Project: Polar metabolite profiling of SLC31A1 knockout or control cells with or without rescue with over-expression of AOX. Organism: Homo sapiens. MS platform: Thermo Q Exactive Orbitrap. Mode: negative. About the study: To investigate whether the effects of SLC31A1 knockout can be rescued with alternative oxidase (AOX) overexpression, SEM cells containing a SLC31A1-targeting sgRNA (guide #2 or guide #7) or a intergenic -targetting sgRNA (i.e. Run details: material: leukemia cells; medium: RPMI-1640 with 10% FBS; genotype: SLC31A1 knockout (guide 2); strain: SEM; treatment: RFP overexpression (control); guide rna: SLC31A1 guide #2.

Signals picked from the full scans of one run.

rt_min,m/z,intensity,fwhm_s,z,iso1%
9.54,244.059,2.9e6,12,-,-
9.57,123.999,1.7e6,40,-,-
9.59,503.055,1.7e7,12,1,20
9.59,506.059,1.9e6,12,1,15
9.62,304.061,9.4e6,12,1,11
9.64,75.009,1.3e7,10,-,-
9.72,171.007,1.1e7,12,1,3
9.74,363.034,2.4e6,12,1,12
9.76,381.045,1.6e6,11,1,11
9.82,89.024,2.9e6,39,-,-
9.84,147.030,6.8e7,19,1,6
9.84,191.020,6.1e7,21,1,7
9.84,209.031,2.0e7,19,1,7
9.84,87.009,2.0e7,15,-,-
9.84,165.041,6.0e6,24,1,6
9.84,94.981,5.1e6,10,-,-
9.84,71.014,1.6e6,10,-,-
9.86,426.023,1.9e7,15,1,11
9.86,401.058,9.7e6,16,1,13
9.86,419.069,8.6e6,15,1,13
9.86,383.047,5.9e6,17,1,13
9.87,129.019,4.9e7,21,1,6
9.87,111.009,1.3e7,16,-,-
9.87,117.019,6.1e6,10,-,-
9.87,85.030,3.6e6,22,-,-
9.87,83.014,2.3e6,21,-,-
9.89,99.009,6.3e6,24,1,5
9.89,164.057,2.0e6,22,-,-
9.92,409.044,9.5e6,15,1,13
9.92,427.054,8.0e6,16,-,-
9.92,101.024,4.5e6,19,-,-
9.92,391.033,3.7e6,17,1,14
9.92,408.048,2.1e6,17,-,-
9.92,426.056,2.1e6,15,-,-
9.93,606.076,2.9e6,12,1,23
9.94,75.009,7.9e6,7,-,-
9.94,94.981,5.0e6,15,-,-
9.97,138.020,3.8e6,242,-,-
9.99,101.024,3.8e6,6,-,-
9.99,341.073,3.1e6,26,1,12
10.01,425.039,3.4e6,13,1,14
10.01,407.028,2.5e6,13,-,-
10.04,75.009,1.6e7,12,-,-
10.06,163.025,2.4e7,15,1,6
10.12,207.015,2.3e7,15,-,-
10.12,423.023,5.5e6,11,1,13
10.12,415.037,4.1e6,12,-,-
10.19,105.019,9.1e6,17,-,-
10.22,75.009,7.8e6,9,-,-
10.22,94.981,4.9e6,35,-,-
10.29,96.970,3.4e6,6,-,-
10.32,105.019,1.5e7,9,-,-
10.32,177.004,2.3e6,17,-,-
10.32,170.994,2.3e6,12,-,-
10.32,99.009,2.1e6,15,-,-
10.32,123.999,1.7e6,45,-,-
10.37,96.970,4.6e6,6,-,-
10.42,133.014,3.1e7,12,1,4
10.42,394.966,7.6e6,3,1,15
10.42,115.004,3.5e6,11,1,6
10.42,349.023,1.6e6,9,1,14
10.50,179.056,1.5e7,12,1,6
10.50,393.013,5.2e6,7,1,13
10.50,321.047,2.0e6,11,1,10
10.60,89.024,1.9e6,49,-,-
10.62,424.026,8.0e6,14,1,25
10.62,437.020,1.7e6,20,-,-
10.65,135.030,2.2e8,20,1,5
10.65,207.015,4.9e7,18,1,7
10.67,423.023,6.0e7,15,-,-
10.67,422.028,1.5e7,15,-,-
10.67,415.037,2.0e6,26,-,-
10.67,217.036,1.6e6,14,-,-
10.72,379.033,3.1e6,26,-,-
10.77,565.050,1.9e6,12,1,20
10.80,105.019,5.1e6,9,-,-
10.80,123.999,2.0e6,23,-,-
10.85,402.996,5.6e6,13,1,11
10.85,75.009,3.4e6,31,-,-
10.85,363.038,2.2e6,23,-,-
10.85,133.014,2.0e6,11,-,-
10.95,132.030,2.2e6,11,-,-
10.95,175.036,1.7e6,9,-,-
11.05,341.073,2.3e6,13,1,11
11.13,118.999,1.9e7,12,-,-
11.13,335.007,5.4e6,11,1,9
11.16,123.999,2.8e6,11,-,-
11.16,145.014,2.5e6,38,-,-
11.21,402.012,1.7e6,14,-,-
11.23,94.981,4.6e6,57,-,-
11.26,335.043,1.3e7,14,1,11
11.26,334.047,3.2e6,14,-,-
11.34,88.988,8.7e6,5,-,-
11.36,267.036,4.7e6,13,-,-
11.36,427.055,3.1e6,11,1,14
11.36,425.039,2.6e6,11,1,17
11.39,165.041,3.3e7,17,-,-
11.39,209.031,1.7e7,17,1,7
11.39,129.019,2.7e6,35,-,-
11.41,166.044,1.9e6,14,1,20
11.46,88.988,6.3e7,9,1,2
11.46,307.012,6.1e6,9,1,8
11.46,220.940,5.0e6,8,1,4
11.46,145.014,2.3e6,25,-,-
11.46,148.955,1.7e6,9,-,-
11.74,154.014,1.6e6,20,1,5
11.79,442.018,2.8e6,15,-,-
11.80,94.981,4.2e6,14,-,-
11.82,122.991,1.7e6,6,-,-
11.87,106.996,8.6e6,14,-,-
11.87,155.000,6.9e6,20,-,-
11.87,108.004,1.7e6,6,-,-
11.90,153.997,1.1e8,20,-,-
11.90,123.999,1.5e7,17,-,-
11.90,191.020,1.1e7,18,-,-
11.90,155.993,4.9e6,21,1,7
11.92,197.987,2.5e8,15,1,7
11.92,88.988,7.5e6,14,-,-
11.92,152.989,4.7e6,17,1,14
11.95,199.991,1.6e6,17,-,-
12.00,333.047,1.7e6,23,-,-
12.08,145.014,2.2e6,159,-,-
12.10,381.049,1.0e7,14,1,13
12.10,94.981,5.2e6,8,-,-
12.10,337.042,2.5e6,12,-,-
12.10,169.992,1.8e6,117,1,7
12.15,129.019,3.2e6,62,-,-
12.15,380.053,2.5e6,14,-,-
12.18,173.009,1.6e6,18,-,-
12.20,363.038,2.5e6,21,1,12
12.20,319.031,1.8e6,13,-,-
12.49,135.030,4.0e6,48,-,-
12.54,337.042,4.7e6,14,1,12
12.54,116.983,4.0e6,22,-,-
12.69,347.026,1.1e7,17,1,13
12.74,189.004,4.2e6,15,1,7
12.87,94.981,4.1e6,20,-,-
12.95,394.966,5.7e6,3,1,16
13.00,337.042,3.4e6,14,1,12
13.10,127.004,4.4e6,25,1,6
13.26,394.966,2.3e7,3,1,16
13.26,257.982,5.4e6,3,-,-
13.26,306.986,2.0e6,3,1,12
13.26,135.030,1.9e6,271,-,-
13.28,94.981,4.1e6,46,-,-
13.35,320.063,4.6e6,11,1,12
13.35,302.052,2.3e6,11,1,12
13.69,347.027,3.8e6,17,1,12
14.11,173.105,2.3e6,20,-,-
14.26,94.981,3.6e6,15,-,-
14.42,94.981,3.8e6,8,-,-
14.70,410.961,4.4e6,20,1,16
14.70,94.981,3.7e6,39,-,-
15.40,94.981,3.5e6,12,-,-
15.68,94.981,3.4e6,26,-,-
16.18,94.981,3.4e6,8,-,-
16.75,94.981,3.3e6,34,-,-
16.98,94.981,3.2e6,22,-,-
17.60,94.981,3.1e6,26,-,-
17.70,80.012,2.2e6,9,-,-
17.73,94.981,4.1e6,24,-,-
17.85,122.968,3.1e7,13,-,-
17.85,80.012,3.0e6,6,-,-
17.85,348.388,1.8e6,22,-,-
17.90,188.940,3.3e7,31,-,-
17.90,824.730,7.9e6,23,-,-
17.90,145.984,3.4e6,34,-,-
17.90,791.745,1.8e6,22,-,-
17.92,400.869,5.0e7,24,1,5
17.92,334.897,4.7e7,26,1,3
17.92,294.904,4.0e7,28,-,-
17.92,440.861,2.2e7,24,-,-
17.92,347.887,1.7e7,22,-,-
17.92,367.883,1.6e7,22,-,-
17.92,612.800,1.3e7,22,-,-
17.92,685.780,3.3e6,19,1,11
17.92,665.781,3.2e6,20,-,-
17.92,632.796,3.0e6,20,1,12
17.92,559.816,2.9e6,20,1,10
17.92,314.900,2.0e6,22,1,8
17.92,166.958,1.3e7,35,-,-
17.92,100.986,1.1e7,41,-,-
17.92,718.765,5.9e6,22,-,-
17.92,738.761,2.8e6,19,1,14
17.92,401.370,1.7e6,20,-,-
17.92,144.976,1.6e6,34,-,-
17.92,579.813,1.6e6,9,-,-
17.95,228.932,7.4e7,28,1,2
17.95,930.695,4.2e6,22,-,-
17.95,270.943,3.4e6,26,-,-
17.95,376.907,2.6e6,22,-,-
17.95,293.920,2.5e6,23,1,14
17.95,202.953,2.5e6,26,-,-
17.95,416.900,2.0e6,23,1,9
17.95,253.927,1.8e6,26,-,-
17.96,268.925,2.3e7,28,1,2
17.96,506.833,1.4e7,24,-,-
17.96,546.825,8.4e6,23,-,-
17.96,310.935,3.0e6,25,1,6
17.96,359.892,2.0e6,24,-,-
